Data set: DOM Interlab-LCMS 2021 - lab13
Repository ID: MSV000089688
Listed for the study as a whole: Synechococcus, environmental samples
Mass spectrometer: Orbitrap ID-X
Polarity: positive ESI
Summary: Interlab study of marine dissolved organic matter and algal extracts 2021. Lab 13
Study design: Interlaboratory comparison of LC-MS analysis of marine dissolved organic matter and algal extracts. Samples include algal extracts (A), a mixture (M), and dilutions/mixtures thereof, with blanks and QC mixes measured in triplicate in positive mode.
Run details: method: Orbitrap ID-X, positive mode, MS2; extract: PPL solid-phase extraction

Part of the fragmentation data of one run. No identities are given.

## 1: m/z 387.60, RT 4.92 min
387.60|100; 285.43|38; 372.56|10; 353.47|6; 387.54|5; 286.43|4; 335.44|4; 129.22|4; 244.35|4; 137.20|4

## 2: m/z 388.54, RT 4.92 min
388.60|100; 286.43|17; 353.47|16; 388.56|11; 335.44|10; 89.15|8; 371.50|7; 307.42|7; 373.56|7; 133.22|7

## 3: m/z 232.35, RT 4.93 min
85.11|100; 232.40|81; 183.25|67; 99.14|58; 201.27|45; 155.22|44; 137.20|44; 115.15|32; 165.22|27; 215.30|20

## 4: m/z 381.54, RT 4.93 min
381.54|100; 381.58|69; 363.52|34; 364.50|31; 381.51|22; 381.62|21; 364.46|20; 349.49|19; 196.29|19; 365.49|16

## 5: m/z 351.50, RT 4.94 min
351.54|100; 351.50|79; 319.45|26; 333.47|18; 334.46|16; 173.54|14; 351.58|13; 287.42|11; 291.42|11; 274.38|9

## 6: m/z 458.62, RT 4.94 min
423.55|100; 405.52|65; 377.50|46; 423.58|45; 441.58|45; 458.65|41; 395.53|37; 405.56|36; 359.47|28; 458.62|25

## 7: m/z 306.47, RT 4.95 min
306.47|100; 306.51|35; 274.42|23; 288.45|17; 256.39|13; 96.18|11; 228.36|10; 306.44|6; 275.41|5; 260.42|5

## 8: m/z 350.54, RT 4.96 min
350.54|100; 350.51|24; 350.58|21; 319.45|16; 333.47|11; 350.47|9; 332.52|8; 275.41|4; 126.18|4; 318.47|4

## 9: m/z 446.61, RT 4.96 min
411.54|100; 446.63|74; 393.51|66; 446.66|57; 365.48|50; 429.56|46; 347.46|33; 383.51|32; 393.54|32; 411.57|31

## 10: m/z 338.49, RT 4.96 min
338.57|100; 338.53|70; 338.49|28; 338.46|17; 321.46|14; 81.15|9; 307.43|8; 306.40|7; 320.43|6; 320.50|6

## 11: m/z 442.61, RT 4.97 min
409.55|100; 409.52|70; 391.53|60; 427.58|52; 381.50|44; 391.49|44; 363.47|43; 427.55|43; 363.50|37; 373.50|36

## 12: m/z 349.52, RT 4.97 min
349.52|100; 317.46|38; 349.49|32; 349.57|26; 289.44|10; 331.49|7; 317.43|7; 173.54|6; 331.46|6; 332.44|6

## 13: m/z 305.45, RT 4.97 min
305.45|100; 229.36|39; 305.49|35; 274.31|27; 274.42|23; 273.39|21; 287.42|20; 288.44|20; 256.39|14; 246.36|12

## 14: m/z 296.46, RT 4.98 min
103.14|100; 89.15|50; 296.48|46; 87.13|43; 279.42|40; 131.20|29; 296.52|26; 296.46|22; 133.22|19; 251.40|18

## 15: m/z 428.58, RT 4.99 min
393.51|100; 411.54|66; 375.48|53; 393.54|50; 347.46|48; 365.49|48; 375.52|47; 428.58|45; 428.61|38; 173.54|29

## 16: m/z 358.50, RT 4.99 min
358.56|100; 323.43|50; 358.59|47; 358.61|32; 341.46|29; 295.41|25; 340.51|22; 305.40|21; 323.47|19; 277.38|19

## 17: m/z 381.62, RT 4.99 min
381.62|100; 105.17|24; 246.43|18; 119.20|13; 229.39|12; 109.21|7; 381.54|6; 381.59|6; 201.36|5; 211.36|5

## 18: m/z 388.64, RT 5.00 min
89.15|100; 372.60|83; 133.22|59; 134.22|33; 90.15|31; 177.29|16; 373.60|14; 178.29|13; 355.45|7; 328.53|5

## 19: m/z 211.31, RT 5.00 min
151.23|100; 109.17|77; 153.21|65; 165.25|38; 169.25|33; 123.20|25; 111.15|25; 193.28|23; 211.31|21; 81.15|17

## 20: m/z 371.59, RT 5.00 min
89.15|100; 133.22|61; 177.29|15; 371.60|14; 337.46|11; 371.55|7; 355.49|6; 130.22|5; 354.47|5; 291.41|5

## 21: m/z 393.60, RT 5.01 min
393.60|100; 393.56|15; 375.53|4; 393.63|4; 376.51|3; 361.50|3; 393.52|2; 375.49|2; 173.55|2; 376.55|2

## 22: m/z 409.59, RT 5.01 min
409.59|100; 409.56|27; 392.52|16; 391.54|15; 377.51|14; 409.64|9; 374.50|8; 393.55|7; 393.51|6; 375.48|6

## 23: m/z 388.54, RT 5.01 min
89.15|100; 133.22|76; 371.60|71; 177.29|26; 283.46|5; 221.36|4; 372.60|4; 327.53|4

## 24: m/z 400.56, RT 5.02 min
367.47|100; 367.50|93; 349.47|67; 321.42|53; 349.44|53; 339.44|47; 321.45|45; 385.49|42; 385.53|39; 293.39|31

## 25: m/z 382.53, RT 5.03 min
382.62|100; 382.57|17; 247.43|16; 382.53|13; 105.17|12; 365.50|11; 230.39|10; 347.46|9; 106.18|7; 119.20|7

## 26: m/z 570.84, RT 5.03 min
174.29|100; 124.20|28; 570.84|19; 175.29|13; 570.79|9; 188.31|9; 156.26|7; 83.13|7; 243.41|6; 128.23|6

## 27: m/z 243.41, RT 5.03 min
130.21|100; 70.13|39; 86.18|27; 243.41|13

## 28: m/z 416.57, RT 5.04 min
381.50|100; 416.62|66; 363.47|56; 353.47|46; 399.52|44; 335.44|44; 416.59|38; 363.50|34; 381.53|34; 321.42|27

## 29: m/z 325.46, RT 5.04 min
325.50|100; 275.38|65; 325.46|58; 293.40|37; 325.54|36; 208.30|28; 307.43|24; 275.41|24; 308.42|23; 138.19|21

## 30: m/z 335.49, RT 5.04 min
303.43|100; 335.49|90; 335.53|38; 335.46|16; 229.32|15; 304.44|10; 317.46|9; 318.45|7; 230.33|7; 271.38|7

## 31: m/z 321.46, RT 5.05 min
321.46|100; 321.50|86; 59.12|46; 303.43|35; 88.16|26; 321.54|21; 289.41|19; 262.23|18; 203.14|18; 304.42|17

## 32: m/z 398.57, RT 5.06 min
398.58|100; 398.54|76; 398.61|68; 381.50|66; 363.47|66; 335.44|56; 381.53|54; 345.48|52; 323.48|52; 317.42|50

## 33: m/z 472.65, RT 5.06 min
375.53|100; 437.58|98; 419.55|84; 472.68|52; 437.54|49; 455.61|46; 391.53|40; 472.65|38; 409.56|37; 437.61|37

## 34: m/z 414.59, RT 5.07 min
379.51|100; 379.48|79; 361.49|69; 397.54|65; 397.51|57; 333.46|53; 351.46|48; 414.58|43; 333.43|38; 361.45|35

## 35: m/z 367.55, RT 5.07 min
367.55|100; 233.36|21; 350.58|10; 367.51|10; 367.59|5; 350.47|4; 335.46|4; 204.38|4; 349.49|4; 351.49|3

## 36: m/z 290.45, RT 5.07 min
290.46|100; 169.25|51; 290.50|46; 290.43|21; 127.20|19; 185.30|15; 101.16|14; 111.15|13; 139.25|13; 227.35|12

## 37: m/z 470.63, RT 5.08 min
435.56|100; 453.59|75; 470.67|75; 435.60|58; 417.53|54; 417.57|47; 407.54|45; 389.51|44; 173.54|37; 470.63|32

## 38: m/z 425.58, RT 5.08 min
425.61|100; 425.58|51; 391.53|40; 408.53|34; 425.65|34; 409.56|29; 393.52|25; 407.55|24; 408.57|24; 391.49|22

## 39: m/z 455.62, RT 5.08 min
455.66|100; 421.53|86; 421.57|85; 438.58|61; 439.56|56; 403.54|56; 420.55|47; 439.60|46; 455.62|44; 403.50|44

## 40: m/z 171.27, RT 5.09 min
135.21|100; 93.16|85; 153.24|82; 107.19|60; 95.14|42; 111.19|32; 83.17|28; 79.13|24; 55.11|15; 55.07|12

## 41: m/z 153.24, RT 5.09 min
135.21|100; 93.16|97; 153.24|63; 107.19|62; 95.14|52; 79.13|35; 67.12|26; 111.19|21; 91.14|18; 55.07|16

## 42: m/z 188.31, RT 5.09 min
153.24|100; 135.21|56; 171.27|41; 93.16|33; 107.19|23; 95.14|13; 111.19|12; 83.17|9; 79.13|7

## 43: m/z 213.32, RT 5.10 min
99.14|100; 91.14|57; 177.27|55; 95.14|37; 195.30|30; 149.24|29; 71.12|26; 135.21|23; 131.22|19; 93.16|12

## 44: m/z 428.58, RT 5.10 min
393.51|100; 411.54|74; 393.54|59; 428.58|51; 347.46|50; 375.48|49; 365.49|46; 375.52|45; 411.57|34; 428.61|34

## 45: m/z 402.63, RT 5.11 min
103.14|100; 89.15|65; 385.59|52; 133.22|49; 87.13|31; 402.59|20; 367.50|19; 402.63|18; 177.29|18; 147.21|16

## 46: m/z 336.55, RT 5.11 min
336.55|100; 336.51|20; 336.48|10; 319.45|8; 305.42|6; 336.44|5; 277.39|5; 318.52|4; 167.24|4; 319.48|3

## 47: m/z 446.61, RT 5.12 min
411.54|100; 446.66|79; 393.51|72; 446.63|71; 365.48|49; 429.56|41; 383.51|40; 347.46|38; 411.57|34; 351.46|33

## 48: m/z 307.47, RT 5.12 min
307.47|100; 307.51|23; 307.43|23; 275.41|19; 289.44|16; 173.25|7; 290.43|7; 247.39|7; 290.39|7; 275.37|6

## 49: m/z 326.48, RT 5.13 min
326.52|100; 326.55|38; 326.48|25; 308.42|24; 326.47|18; 238.38|16; 326.44|14; 308.45|13; 266.44|13; 290.39|12

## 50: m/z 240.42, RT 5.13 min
59.11|100; 103.18|87; 147.25|15; 223.38|14; 240.32|8; 208.27|7

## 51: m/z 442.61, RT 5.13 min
409.52|100; 409.55|85; 391.53|67; 391.49|46; 427.55|45; 381.50|44; 363.50|42; 427.58|40; 363.47|39; 345.48|31

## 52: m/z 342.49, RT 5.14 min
270.44|100; 309.44|89; 309.40|80; 327.43|60; 281.38|58; 115.19|56; 327.47|48; 291.41|48; 225.28|46; 263.39|45

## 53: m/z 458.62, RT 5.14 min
423.55|100; 405.52|63; 441.58|60; 423.58|49; 377.50|46; 458.62|39; 395.53|37; 405.56|34; 458.65|32; 359.47|27

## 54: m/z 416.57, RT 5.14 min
383.51|100; 365.49|80; 337.46|64; 401.54|46; 383.48|42; 347.46|38; 355.49|38; 323.43|37; 355.45|35; 173.54|34

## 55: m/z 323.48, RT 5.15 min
323.48|100; 323.52|72; 291.42|34; 305.45|30; 323.56|29; 323.44|20; 306.40|19; 306.44|18; 173.54|15; 273.39|15

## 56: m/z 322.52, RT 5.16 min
322.52|100; 322.56|41; 322.48|19; 281.43|14; 291.42|10; 322.45|8; 305.45|7; 273.39|6; 304.42|5; 305.42|5

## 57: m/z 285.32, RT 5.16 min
285.32|100; 240.22|87; 159.23|36; 285.51|15; 225.29|9; 285.46|7; 285.41|6; 285.48|6; 179.25|5; 285.45|5

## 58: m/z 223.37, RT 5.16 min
59.11|100; 114.08|53; 103.18|36; 142.10|26; 223.40|20; 160.13|19; 223.37|18; 205.30|17; 223.33|17; 93.16|13

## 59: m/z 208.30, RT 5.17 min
85.04|100; 208.30|44; 103.07|21; 126.11|19; 144.14|16; 121.10|8; 208.34|5

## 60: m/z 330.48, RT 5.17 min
330.53|100; 330.47|74; 330.50|70; 256.41|50; 72.15|39; 330.52|27; 182.30|25; 171.32|22; 295.41|22; 313.44|16
